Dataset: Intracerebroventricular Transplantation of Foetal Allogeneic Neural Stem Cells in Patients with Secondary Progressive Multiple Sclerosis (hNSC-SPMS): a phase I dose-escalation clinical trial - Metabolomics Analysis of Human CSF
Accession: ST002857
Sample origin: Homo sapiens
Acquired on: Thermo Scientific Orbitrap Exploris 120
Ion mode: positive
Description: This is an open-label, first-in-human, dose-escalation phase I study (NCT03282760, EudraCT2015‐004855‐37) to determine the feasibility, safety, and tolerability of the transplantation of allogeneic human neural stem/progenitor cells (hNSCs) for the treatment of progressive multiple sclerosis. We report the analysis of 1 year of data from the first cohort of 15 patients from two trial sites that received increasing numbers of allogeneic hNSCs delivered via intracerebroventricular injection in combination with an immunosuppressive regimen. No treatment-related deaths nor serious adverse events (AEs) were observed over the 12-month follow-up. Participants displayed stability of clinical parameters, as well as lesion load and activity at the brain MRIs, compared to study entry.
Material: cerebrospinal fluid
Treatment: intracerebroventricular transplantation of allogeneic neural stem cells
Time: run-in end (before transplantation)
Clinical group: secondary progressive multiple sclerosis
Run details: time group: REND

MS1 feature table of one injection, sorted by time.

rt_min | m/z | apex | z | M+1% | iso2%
3.12 | 779.2123 | 7.4e4 | 1 | 62 | 25
3.12 | 597.1167 | 6.5e4 | 1 | 54 | -
3.12 | 432.9180 | 4.5e4 | - | - | -
3.12 | 294.9390 | 5.6e5 | 1 | 5 | -
3.12 | 783.1674 | 3.8e5 | 1 | 73 | 52
3.12 | 212.2009 | 2.4e5 | - | - | -
3.12 | 395.3633 | 2.3e5 | 1 | 28 | -
3.12 | 503.1219 | 2.2e5 | 1 | 20 | -
3.12 | 413.3238 | 2.1e5 | - | - | -
3.12 | 515.1025 | 1.8e5 | 1 | 29 | 20
3.12 | 209.1536 | 1.5e5 | - | - | -
3.12 | 567.1158 | 9.6e4 | - | - | -
3.12 | 237.0802 | 8.3e4 | - | - | -
3.12 | 522.2045 | 7.6e4 | - | - | -
3.12 | 556.8602 | 7.2e4 | - | - | -
3.12 | 209.1774 | 6.3e4 | - | - | -
3.12 | 449.1142 | 5.5e4 | - | - | -
3.12 | 476.2962 | 5.4e4 | - | - | -
3.12 | 653.1249 | 4.6e4 | - | - | -
3.13 | 226.1802 | 7.0e5 | 1 | 15 | -
3.13 | 228.1958 | 5.6e5 | 1 | 16 | -
3.13 | 845.1135 | 4.9e5 | 1 | 70 | 52
3.13 | 840.1579 | 2.4e5 | 1 | 65 | 64
3.13 | 399.3945 | 1.7e5 | 1 | 30 | -
3.13 | 244.1908 | 1.4e5 | - | - | -
3.13 | 444.3062 | 1.3e5 | 1 | 28 | -
3.13 | 729.6483 | 1.2e5 | 1 | 49 | -
3.13 | 661.4502 | 1.2e5 | 1 | 40 | -
3.13 | 69.0447 | 1.1e5 | - | - | -
3.13 | 208.1696 | 1.1e5 | - | - | -
3.13 | 250.1777 | 9.0e4 | - | - | -
3.13 | 191.1430 | 8.7e4 | - | - | -
3.13 | 198.1852 | 8.4e4 | - | - | -
3.13 | 392.2927 | 7.4e4 | - | - | -
3.13 | 173.1325 | 7.2e4 | - | - | -
3.13 | 656.4952 | 6.6e4 | - | - | -
3.13 | 580.2814 | 4.8e4 | - | - | -
3.13 | 266.1727 | 4.7e4 | - | - | -
3.13 | 661.9275 | 4.3e4 | - | - | -
3.13 | 447.0998 | 3.8e5 | 1 | 29 | 21
3.13 | 124.0870 | 3.2e5 | - | - | -
3.13 | 429.0888 | 2.2e5 | 1 | 31 | 22
3.13 | 87.0918 | 1.4e5 | - | - | -
3.13 | 469.0814 | 1.0e5 | 1 | 37 | -
3.13 | 101.0712 | 8.7e4 | - | - | -
3.13 | 88.0758 | 4.9e4 | - | - | -
3.14 | 80.0369 | 1.2e5 | - | - | -
3.14 | 744.8523 | 8.0e4 | - | - | -
3.14 | 676.8647 | 7.3e4 | - | - | -
3.14 | 537.0691 | 6.2e4 | - | - | -
3.14 | 523.3220 | 5.8e4 | - | - | -
3.14 | 352.8976 | 1.2e5 | - | - | -
3.14 | 612.4686 | 1.2e5 | 1 | 37 | -
3.14 | 415.3420 | 4.3e4 | - | - | -
3.15 | 617.4239 | 2.4e5 | 1 | 37 | -
3.15 | 369.2976 | 2.1e5 | 1 | 22 | -
3.15 | 404.3500 | 4.5e4 | - | - | -
3.15 | 110.5218 | 4.0e4 | - | - | -
3.15 | 859.1647 | 2.2e5 | 1 | 67 | 52
3.15 | 854.2088 | 5.2e4 | - | - | -
3.16 | 573.3977 | 5.5e5 | 1 | 30 | 6
3.16 | 709.1486 | 2.2e5 | 1 | 58 | 42
3.16 | 568.4423 | 1.7e5 | 1 | 33 | -
3.16 | 703.4548 | 1.3e5 | 1 | 45 | -
3.16 | 857.1856 | 6.5e4 | 1 | 70 | -
3.16 | 855.2081 | 5.3e4 | 1 | 77 | -
3.16 | 587.4132 | 4.5e4 | - | - | -
3.16 | 698.4996 | 4.9e4 | 1 | 44 | -
3.17 | 524.4160 | 1.8e5 | 1 | 24 | -
3.17 | 627.1192 | 7.8e4 | 1 | 54 | 31
3.17 | 710.1679 | 6.5e4 | 1 | 39 | -
3.17 | 575.1058 | 5.1e4 | - | - | -
3.18 | 521.2036 | 5.2e5 | 1 | 33 | 16
3.18 | 557.1525 | 9.9e4 | 1 | 33 | -
3.18 | 543.3871 | 7.3e4 | - | - | -
3.18 | 552.1971 | 1.6e5 | 1 | 42 | -
3.18 | 480.3897 | 1.0e5 | 1 | 26 | -
3.18 | 763.0842 | 7.0e4 | 1 | 54 | 40
3.18 | 402.3344 | 5.7e4 | 1 | 38 | -
3.19 | 614.1430 | 2.2e5 | 1 | 56 | 33
3.19 | 597.1168 | 8.7e4 | 1 | 40 | 25
3.19 | 622.0959 | 6.6e4 | - | - | -
3.19 | 408.3085 | 6.9e5 | 1 | 23 | 3
3.19 | 228.1958 | 3.8e5 | 1 | 16 | -
3.19 | 244.1908 | 2.4e5 | 1 | 15 | -
3.19 | 226.1802 | 2.4e5 | 1 | 13 | -
3.19 | 499.3609 | 1.4e5 | 1 | 24 | -
3.19 | 436.3634 | 1.3e5 | 1 | 26 | -
3.19 | 250.1777 | 7.1e4 | - | - | -
3.19 | 209.1536 | 6.7e4 | - | - | -
3.19 | 221.1750 | 4.1e4 | - | - | -
3.19 | 198.1853 | 4.0e4 | - | - | -
3.19 | 208.1696 | 4.0e4 | - | - | -
3.20 | 675.4235 | 1.3e5 | 1 | 48 | -
3.20 | 455.3345 | 3.2e5 | 1 | 30 | -
3.20 | 571.1680 | 2.4e5 | 1 | 45 | 30
3.20 | 472.9021 | 2.2e5 | - | - | -
3.20 | 488.8727 | 1.0e5 | - | - | -
3.20 | 422.8821 | 4.5e4 | - | - | -
3.20 | 670.4683 | 4.3e4 | - | - | -
3.20 | 397.2925 | 4.9e5 | 1 | 26 | -
3.20 | 392.3372 | 3.9e4 | - | - | -
3.21 | 776.2328 | 1.2e5 | 1 | 64 | -
3.21 | 649.1456 | 4.2e4 | - | - | -
3.21 | 411.3082 | 1.2e5 | 1 | 28 | -
3.22 | 781.1883 | 4.9e5 | 1 | 63 | 47
3.22 | 784.1870 | 1.0e5 | 1 | 47 | 18
3.23 | 498.9015 | 6.5e5 | 1 | 9 | -
3.23 | 566.8889 | 3.7e5 | - | - | -
3.23 | 540.8897 | 2.6e5 | - | - | -
3.23 | 634.8765 | 2.2e5 | - | - | -
3.23 | 124.0870 | 1.9e5 | - | - | -
3.23 | 770.8515 | 1.5e5 | 1 | 15 | -
3.23 | 83.0604 | 1.5e5 | - | - | -
3.23 | 420.8851 | 1.2e5 | - | - | -
3.23 | 363.9298 | 7.1e4 | - | - | -
3.23 | 354.8947 | 4.0e4 | - | - | -
3.23 | 635.0726 | 1.5e5 | 1 | 51 | 38
3.23 | 778.2312 | 6.5e4 | 1 | 43 | -
3.23 | 906.8263 | 6.2e4 | - | - | -
3.23 | 597.1167 | 5.4e4 | 1 | 50 | -
3.24 | 334.3105 | 2.4e5 | 1 | 23 | -
3.24 | 912.1978 | 1.3e5 | 1 | 81 | 75
3.24 | 354.3367 | 5.7e4 | - | - | -
3.24 | 642.1749 | 4.6e4 | 1 | 48 | -
3.24 | 702.8641 | 2.4e5 | - | - | -
3.24 | 608.8773 | 2.3e5 | - | - | -
3.24 | 99.0555 | 1.9e5 | - | - | -
3.24 | 838.8388 | 1.3e5 | - | - | -
3.24 | 845.1132 | 9.0e4 | 1 | 84 | 67
3.24 | 840.1579 | 5.1e4 | 1 | 70 | 65
3.24 | 467.3346 | 4.6e4 | - | - | -
3.25 | 917.1530 | 1.6e5 | 1 | 72 | 61
3.25 | 521.2036 | 1.4e5 | 1 | 30 | -
3.25 | 579.1062 | 4.4e4 | 1 | 47 | -
3.25 | 859.1649 | 1.7e5 | 1 | 69 | 53
3.25 | 163.0978 | 7.5e4 | - | - | -
3.26 | 709.1482 | 5.4e4 | 1 | 52 | 49
3.26 | 140.0683 | 1.5e5 | - | - | -
3.26 | 381.2976 | 6.6e4 | - | - | -
3.26 | 248.1476 | 6.1e4 | 2 | 31 | -
3.26 | 267.2683 | 4.7e4 | - | - | -
3.27 | 479.3709 | 1.2e5 | 1 | 29 | -
3.27 | 630.1747 | 3.4e5 | 1 | 57 | 35
3.27 | 703.1174 | 2.9e5 | 1 | 54 | 32
3.27 | 657.1126 | 1.7e5 | 1 | 50 | 31
3.27 | 639.1011 | 1.6e5 | 1 | 46 | 33
3.27 | 725.0993 | 9.1e4 | 1 | 49 | 38
3.27 | 935.1637 | 5.6e4 | 1 | 77 | 62
3.27 | 114.0735 | 4.4e4 | - | - | -
3.28 | 763.0840 | 4.3e5 | 1 | 55 | 34
3.28 | 785.0659 | 1.1e5 | 1 | 53 | 42
3.28 | 717.0786 | 8.9e4 | - | - | -
3.28 | 718.0794 | 6.8e4 | 1 | 52 | -
3.28 | 567.0614 | 5.0e4 | - | - | -
3.28 | 778.2119 | 4.9e4 | 1 | 75 | -
3.28 | 783.1673 | 2.8e5 | 1 | 60 | 43
3.28 | 655.1041 | 1.0e5 | 1 | 64 | -
3.29 | 334.3105 | 1.8e5 | - | - | -
3.29 | 663.1403 | 1.7e5 | 1 | 41 | 24
3.29 | 715.1542 | 9.1e4 | 1 | 40 | 29
3.29 | 694.4390 | 5.4e4 | - | - | -
3.29 | 556.8600 | 4.9e4 | - | - | -
3.29 | 669.2415 | 6.9e5 | 1 | 64 | 34
3.29 | 223.0636 | 4.3e5 | - | - | -
3.29 | 664.2859 | 2.0e5 | 1 | 50 | 28
3.29 | 488.8727 | 7.9e4 | - | - | -
3.30 | 174.1277 | 1.1e5 | - | - | -
3.30 | 69.0446 | 5.9e4 | - | - | -
3.30 | 124.0870 | 3.7e5 | - | - | -
3.31 | 111.0204 | 1.7e5 | - | - | -
3.32 | 281.0518 | 1.9e5 | - | - | -
3.32 | 620.1243 | 1.7e5 | - | - | -
3.32 | 616.1408 | 1.6e5 | - | - | -
3.32 | 357.0668 | 5.4e5 | - | - | -
3.32 | 770.1263 | 3.9e5 | - | - | -
3.32 | 167.0554 | 3.7e5 | - | - | -
3.32 | 691.1094 | 2.6e5 | - | - | -
3.32 | 298.0822 | 2.5e5 | - | - | -
3.32 | 322.0777 | 1.8e5 | - | - | -
3.33 | 651.1223 | 6.7e5 | 1 | 35 | 14
3.33 | 429.0887 | 3.6e5 | - | - | -
3.33 | 299.0617 | 3.2e5 | - | - | -
3.33 | 264.0902 | 2.9e5 | - | - | -
3.33 | 207.0323 | 2.6e5 | - | - | -
3.33 | 149.0449 | 2.4e5 | - | - | -
3.33 | 693.1071 | 2.2e5 | - | - | -
3.33 | 249.0585 | 2.1e5 | - | - | -
3.33 | 373.0806 | 1.9e5 | - | - | -
3.33 | 190.0714 | 1.8e5 | - | - | -
3.33 | 158.4125 | 1.5e5 | - | - | -
3.33 | 772.1250 | 9.2e4 | - | - | -
3.33 | 356.0689 | 5.8e5 | - | - | -
3.33 | 242.0738 | 2.0e5 | - | - | -
3.33 | 270.9778 | 1.4e5 | - | - | -
3.33 | 744.8523 | 1.3e5 | - | - | -
3.33 | 769.1254 | 7.2e5 | - | - | -
3.33 | 618.1272 | 6.5e5 | 1 | 59 | -
3.33 | 308.0257 | 4.0e5 | - | - | -
3.33 | 654.2103 | 3.8e5 | 1 | 38 | 52
3.33 | 358.0677 | 2.3e5 | - | - | -
3.33 | 225.0429 | 1.8e5 | - | - | -
3.33 | 597.1353 | 1.3e5 | - | - | -
3.33 | 520.1394 | 1.2e5 | - | - | -
3.33 | 382.0446 | 9.3e4 | - | - | -
3.34 | 771.1245 | 1.4e5 | - | - | -
3.34 | 617.1199 | 5.5e5 | - | - | -
3.35 | 113.0711 | 3.3e5 | - | - | -
3.35 | 80.0370 | 2.2e5 | - | - | -
3.35 | 80.0495 | 5.1e5 | - | - | -
3.35 | 114.0735 | 4.9e5 | - | - | -
3.35 | 519.1391 | 3.2e5 | - | - | -
3.35 | 447.0999 | 1.9e5 | - | - | -
3.35 | 158.0964 | 8.5e4 | - | - | -
3.36 | 102.1279 | 3.0e5 | - | - | -
3.36 | 69.0447 | 1.4e5 | - | - | -
3.36 | 556.1727 | 1.0e5 | - | - | -
3.36 | 174.1277 | 9.2e4 | - | - | -
3.36 | 775.1567 | 4.6e5 | 1 | 62 | 42
3.36 | 595.1373 | 3.7e5 | 1 | 55 | -
3.36 | 667.1770 | 3.5e5 | 1 | 61 | 39
3.36 | 912.1974 | 2.7e5 | 1 | 70 | 78
3.36 | 917.1533 | 2.0e5 | 1 | 83 | 92
3.36 | 729.1519 | 1.1e5 | 1 | 65 | 51
3.36 | 121.9663 | 8.3e4 | - | - | -
3.36 | 723.1647 | 7.1e4 | 1 | 54 | -
3.36 | 744.1753 | 6.7e4 | - | - | -
3.36 | 706.2100 | 6.2e4 | - | - | -
3.36 | 719.2058 | 6.2e4 | - | - | -
3.36 | 745.1742 | 5.3e4 | - | - | -
3.36 | 67.0416 | 4.6e4 | - | - | -
3.36 | 171.1491 | 4.4e4 | - | - | -
3.37 | 780.1912 | 8.1e5 | 1 | 65 | 48
3.37 | 693.1175 | 1.8e5 | 1 | 49 | -
3.37 | 383.2042 | 6.7e4 | - | - | -
3.37 | 808.2228 | 5.9e4 | - | - | -
3.37 | 853.1332 | 5.2e4 | - | - | -
3.37 | 654.1256 | 4.4e4 | - | - | -
3.37 | 745.1542 | 7.9e4 | 1 | 61 | 76
3.37 | 218.9197 | 7.0e4 | - | - | -
3.37 | 471.3660 | 5.0e4 | - | - | -
3.37 | 859.1292 | 4.9e4 | 1 | 76 | -
3.38 | 651.1455 | 5.2e4 | - | - | -
3.39 | 739.6065 | 2.8e5 | 1 | 46 | 13
3.39 | 83.0605 | 1.1e5 | - | - | -
3.39 | 449.2851 | 1.1e5 | - | - | -
3.39 | 341.3051 | 6.8e5 | 1 | 21 | -
3.39 | 386.2752 | 9.6e4 | 2 | 50 | -
3.39 | 248.1476 | 7.3e4 | 2 | 30 | -
3.39 | 565.4295 | 4.9e4 | 2 | 79 | -
3.39 | 267.2682 | 4.8e4 | - | - | -
3.39 | 826.5002 | 4.2e4 | 1 | 60 | -
3.40 | 140.0683 | 1.7e5 | - | - | -
3.41 | 859.1649 | 1.4e5 | - | - | -
3.41 | 860.1657 | 1.3e5 | 1 | 72 | 32
3.41 | 99.0555 | 4.6e5 | - | - | -
3.41 | 124.0870 | 3.5e5 | - | - | -
3.41 | 845.1132 | 3.0e5 | 1 | 81 | 53
3.41 | 871.3986 | 5.7e4 | 1 | 68 | -
3.42 | 619.0986 | 3.5e5 | 1 | 46 | 33
3.42 | 614.1433 | 1.6e5 | 1 | 50 | 34
3.42 | 775.1569 | 1.3e5 | 1 | 77 | 41
3.42 | 806.2440 | 1.0e5 | 1 | 45 | 42
3.42 | 805.1499 | 9.2e4 | 1 | 67 | 55
3.42 | 840.1575 | 7.5e4 | 1 | 77 | 75
3.42 | 656.2266 | 1.3e5 | 1 | 47 | -
3.42 | 701.1378 | 5.6e4 | 1 | 52 | -
3.42 | 383.3132 | 5.4e4 | - | - | -
3.42 | 480.1573 | 4.8e4 | 1 | 39 | -
3.42 | 116.1435 | 4.4e4 | - | - | -
3.43 | 686.1827 | 4.2e5 | 1 | 61 | 38
3.43 | 163.0978 | 1.3e5 | - | - | -
3.43 | 161.0822 | 4.7e4 | - | - | -
3.44 | 124.0871 | 3.7e5 | - | - | -
3.44 | 691.1382 | 3.7e5 | 1 | 60 | 40
3.44 | 111.0919 | 7.5e4 | - | - | -
3.44 | 760.8224 | 4.4e4 | - | - | -
3.44 | 554.1400 | 4.3e4 | - | - | -
3.45 | 649.1247 | 2.1e5 | 1 | 49 | 44
3.45 | 559.0955 | 1.2e5 | 1 | 38 | 25
3.45 | 655.1331 | 4.4e4 | - | - | -
3.45 | 216.9227 | 2.3e5 | - | - | -
3.45 | 420.8851 | 1.3e5 | - | - | -
3.45 | 797.3795 | 8.8e4 | 1 | 66 | -
3.45 | 723.1646 | 5.1e4 | 1 | 56 | 37
3.46 | 723.1434 | 5.9e4 | 1 | 56 | 55
3.46 | 179.0927 | 6.8e4 | - | - | -
3.46 | 332.2877 | 5.3e4 | - | - | -
3.47 | 931.2044 | 6.4e4 | 1 | 80 | 62
3.48 | 693.1174 | 2.3e5 | 1 | 64 | 40
3.48 | 631.1715 | 1.6e5 | 1 | 56 | -
3.48 | 626.2160 | 2.2e5 | 1 | 53 | 31
3.48 | 691.3974 | 9.6e4 | 1 | 47 | -
3.48 | 698.4996 | 8.7e4 | 1 | 49 | -
3.48 | 101.0712 | 7.4e4 | - | - | -
3.48 | 688.1620 | 6.7e4 | 1 | 60 | -
3.49 | 670.4684 | 5.3e5 | 1 | 43 | 11
3.50 | 835.1239 | 2.6e5 | 1 | 74 | 52
3.50 | 857.1056 | 6.6e4 | 1 | 58 | 61
3.50 | 778.2121 | 5.5e5 | 1 | 63 | 51
3.50 | 799.1416 | 8.5e4 | 1 | 61 | 55
3.50 | 727.1437 | 8.4e4 | 1 | 55 | 38
3.50 | 745.1543 | 7.0e4 | 1 | 66 | 53
3.51 | 805.1500 | 6.4e4 | 1 | 55 | 35
3.51 | 685.1873 | 5.5e4 | - | - | -
3.51 | 113.0711 | 5.2e5 | - | - | -
3.51 | 83.0605 | 4.7e5 | - | - | -
3.51 | 87.0918 | 2.0e5 | - | - | -
3.51 | 912.1978 | 6.6e5 | 1 | 83 | 69
3.51 | 877.1603 | 8.2e4 | 1 | 79 | 69
3.52 | 940.2307 | 5.0e4 | 1 | 90 | 90
3.54 | 124.0871 | 2.8e5 | - | - | -
3.54 | 83.0605 | 1.0e5 | - | - | -
3.54 | 857.1854 | 7.6e4 | 1 | 86 | 63
3.54 | 87.0918 | 7.1e4 | - | - | -
3.55 | 529.0847 | 7.4e4 | 1 | 39 | 23
3.55 | 619.1350 | 6.0e4 | 1 | 44 | -
3.55 | 880.8269 | 4.2e4 | - | - | -
3.56 | 649.1247 | 1.3e5 | 1 | 62 | 48
3.56 | 363.9298 | 8.3e4 | - | - | -
3.57 | 593.1580 | 1.1e5 | - | - | -
3.57 | 780.1913 | 2.6e5 | - | - | -
3.57 | 782.1889 | 2.1e5 | - | - | -
3.57 | 745.1542 | 4.7e4 | 1 | 53 | -
3.57 | 808.2232 | 4.0e4 | 1 | 70 | -
3.58 | 784.1882 | 4.8e4 | - | - | -
3.58 | 727.1435 | 4.7e4 | 1 | 62 | 57
3.58 | 284.2948 | 5.2e5 | 1 | 18 | -
3.59 | 922.1493 | 6.0e4 | - | - | -
3.59 | 878.1608 | 5.7e4 | - | - | -
3.60 | 85.0762 | 2.1e5 | - | - | -
3.60 | 123.0793 | 1.1e5 | - | - | -
3.60 | 767.1362 | 4.7e5 | 1 | 62 | 47
3.60 | 738.3048 | 1.1e5 | - | - | -
3.60 | 855.2068 | 6.4e4 | - | - | -
3.60 | 740.3034 | 4.0e4 | 1 | 43 | -
3.61 | 744.2613 | 4.5e5 | 1 | 57 | 29
3.61 | 743.2605 | 5.9e5 | - | - | -
3.61 | 647.1662 | 1.2e5 | 1 | 63 | 43
3.62 | 270.9777 | 1.1e5 | - | - | -
3.62 | 352.8976 | 1.0e5 | - | - | -
3.62 | 739.3057 | 7.3e4 | - | - | -
3.62 | 354.8947 | 4.0e4 | - | - | -
3.62 | 718.2087 | 2.0e5 | 1 | 56 | 36
3.62 | 739.1374 | 4.9e4 | - | - | -
3.62 | 326.8768 | 4.8e4 | - | - | -
3.63 | 124.0870 | 3.3e5 | - | - | -
3.63 | 83.0605 | 2.9e5 | - | - | -
3.63 | 87.0918 | 1.4e5 | - | - | -
3.63 | 101.0712 | 9.9e4 | - | - | -
3.63 | 163.0978 | 9.4e4 | - | - | -
3.63 | 785.1656 | 8.8e4 | 1 | 47 | 22
3.63 | 228.9557 | 6.8e4 | - | - | -
3.63 | 703.8676 | 5.9e4 | 1 | 35 | -
3.63 | 422.8821 | 4.1e4 | - | - | -
3.63 | 556.8601 | 8.6e4 | - | - | -
3.63 | 242.9255 | 4.3e4 | - | - | -
3.63 | 474.9401 | 4.2e4 | - | - | -
3.63 | 406.9526 | 4.1e4 | - | - | -
3.63 | 791.1714 | 4.0e4 | 1 | 59 | -
3.64 | 737.1592 | 4.7e5 | 1 | 68 | 55
3.64 | 667.1771 | 1.6e5 | 1 | 55 | 42
3.64 | 906.8264 | 1.0e5 | - | - | -
3.64 | 488.8726 | 9.6e4 | - | - | -
3.64 | 567.8923 | 5.5e4 | - | - | -
3.64 | 790.1727 | 4.7e4 | - | - | -
3.64 | 856.2074 | 4.4e4 | - | - | -
3.64 | 703.4550 | 8.2e5 | 1 | 47 | 12
3.64 | 294.9390 | 6.8e5 | 1 | 5 | -
3.64 | 698.4995 | 2.3e5 | 1 | 55 | 11
3.64 | 726.5309 | 1.1e5 | 1 | 41 | -
3.64 | 760.2013 | 6.2e4 | - | - | -
3.64 | 761.2023 | 5.1e4 | - | - | -
3.64 | 743.1680 | 4.6e4 | 1 | 65 | -
3.65 | 124.0871 | 3.4e5 | - | - | -
3.65 | 83.0605 | 2.0e5 | - | - | -
3.65 | 719.4292 | 5.6e4 | 1 | 70 | -
3.65 | 135.0029 | 9.8e4 | - | - | -
3.65 | 789.1728 | 6.1e4 | - | - | -
3.66 | 704.1934 | 6.4e5 | 1 | 57 | 38
3.66 | 669.1564 | 3.6e5 | 1 | 59 | 41
3.66 | 777.1358 | 9.4e4 | 1 | 64 | 46
3.66 | 732.2247 | 5.6e4 | 1 | 68 | 44
3.66 | 731.1305 | 4.8e4 | 1 | 43 | -
3.66 | 799.1180 | 4.5e4 | 1 | 49 | -
3.67 | 693.1175 | 2.8e5 | 1 | 62 | 44
3.67 | 688.1619 | 1.3e5 | 1 | 62 | 52
3.68 | 83.0605 | 1.3e5 | - | - | -
3.68 | 945.1998 | 1.2e5 | 1 | 81 | 71
3.68 | 163.0978 | 1.1e5 | - | - | -
3.68 | 179.0927 | 5.2e4 | - | - | -
3.69 | 689.4817 | 7.9e4 | 1 | 40 | -
3.70 | 764.1788 | 1.4e5 | 1 | 45 | -
3.70 | 404.3499 | 8.8e4 | - | - | -
3.70 | 761.1044 | 4.6e4 | - | - | -
3.70 | 310.3105 | 5.1e5 | 1 | 21 | -
3.70 | 767.1362 | 1.9e5 | 1 | 72 | 47
3.70 | 835.1242 | 5.5e4 | - | - | -
3.70 | 745.1536 | 1.0e5 | - | - | -
3.70 | 836.1242 | 5.3e4 | 1 | 54 | -
